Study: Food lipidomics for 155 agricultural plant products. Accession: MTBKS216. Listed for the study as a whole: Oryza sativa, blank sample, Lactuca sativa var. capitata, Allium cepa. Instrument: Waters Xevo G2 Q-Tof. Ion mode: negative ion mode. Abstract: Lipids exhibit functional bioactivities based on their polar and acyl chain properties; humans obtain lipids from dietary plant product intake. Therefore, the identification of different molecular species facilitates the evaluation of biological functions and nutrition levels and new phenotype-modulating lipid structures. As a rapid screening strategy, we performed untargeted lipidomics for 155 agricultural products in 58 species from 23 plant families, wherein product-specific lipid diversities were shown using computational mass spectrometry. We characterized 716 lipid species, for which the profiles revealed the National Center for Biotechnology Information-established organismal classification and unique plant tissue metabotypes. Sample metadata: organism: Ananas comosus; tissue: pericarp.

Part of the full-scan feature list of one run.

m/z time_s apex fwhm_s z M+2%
263.884 863 2.4e2 2 - -
341.911 863 2.4e2 2 - -
134.034 864 5.2e2 2 - -
303.943 865 5.9e2 2 - -
199.807 865 3.7e2 2 - -
107.023 865 3.2e2 4 - -
318.719 865 6.1e2 1 - -
144.878 865 3.6e2 4 - -
160.844 865 3.1e2 2 - -
134.864 865 8.0e2 3 - -
115.001 866 4.8e2 1 - -
210.951 866 5.0e2 3 - -
219.848 867 8.1e2 2 - -
257.816 867 5.1e2 3 - -
320.714 867 6.1e2 1 - -
318.723 867 3.7e2 1 - -
187.862 867 3.2e2 4 - -
178.975 867 2.8e2 1 - -
111.009 868 3.2e2 2 - -
